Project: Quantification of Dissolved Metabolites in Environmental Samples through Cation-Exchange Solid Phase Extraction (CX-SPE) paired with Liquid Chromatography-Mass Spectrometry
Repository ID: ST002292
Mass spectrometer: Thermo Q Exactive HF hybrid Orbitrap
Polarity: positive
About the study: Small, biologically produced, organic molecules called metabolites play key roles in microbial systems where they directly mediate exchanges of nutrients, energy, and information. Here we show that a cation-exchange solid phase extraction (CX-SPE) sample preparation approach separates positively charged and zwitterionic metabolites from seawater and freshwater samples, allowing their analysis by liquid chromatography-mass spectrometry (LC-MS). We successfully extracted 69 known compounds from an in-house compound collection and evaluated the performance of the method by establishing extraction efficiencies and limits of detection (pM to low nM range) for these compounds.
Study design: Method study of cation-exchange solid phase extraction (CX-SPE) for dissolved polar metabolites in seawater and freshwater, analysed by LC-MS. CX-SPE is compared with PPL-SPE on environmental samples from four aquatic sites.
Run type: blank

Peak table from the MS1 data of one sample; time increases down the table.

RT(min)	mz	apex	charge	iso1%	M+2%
10.09	144.113	5.6e4	-	-	-
10.09	224.092	3.1e4	-	-	-
10.09	164.082	2.2e4	-	-	-
10.09	361.603	2.1e4	-	-	-
10.09	147.055	2.1e4	-	-	-
10.09	153.102	2.1e4	-	-	-
10.09	191.129	2.1e4	-	-	-
10.09	130.061	1.9e4	-	-	-
10.09	216.124	1.9e4	-	-	-
10.09	195.113	1.6e4	-	-	-
10.11	128.118	6.5e4	-	-	-
10.11	175.108	2.4e4	-	-	-
10.11	186.222	2.0e4	-	-	-
10.11	197.128	1.5e4	-	-	-
10.13	349.994	2.7e4	-	-	-
10.15	227.175	1.8e4	-	-	-
10.16	352.047	3.9e4	-	-	-
10.16	198.149	2.0e4	-	-	-
10.16	279.159	1.9e4	-	-	-
10.16	490.710	1.8e4	-	-	-
10.16	109.102	1.6e4	-	-	-
10.16	180.045	1.5e4	-	-	-
10.18	105.045	9.3e4	-	-	-
10.18	205.090	8.6e4	-	-	-
10.18	397.974	1.9e4	-	-	-
10.18	150.113	1.8e4	-	-	-
10.18	253.059	1.7e4	-	-	-
10.18	281.150	1.6e4	-	-	-
10.19	222.113	1.8e4	-	-	-
10.21	469.705	4.2e4	-	-	-
10.21	236.150	2.4e4	-	-	-
10.21	540.231	2.1e4	-	-	-
10.21	229.199	2.0e4	-	-	-
10.21	421.174	1.9e4	-	-	-
10.21	176.140	1.7e4	-	-	-
10.21	315.301	1.7e4	-	-	-
10.21	448.165	1.6e4	-	-	-
10.22	277.199	2.2e4	-	-	-
10.22	139.076	2.2e4	-	-	-
10.22	561.210	1.9e4	-	-	-
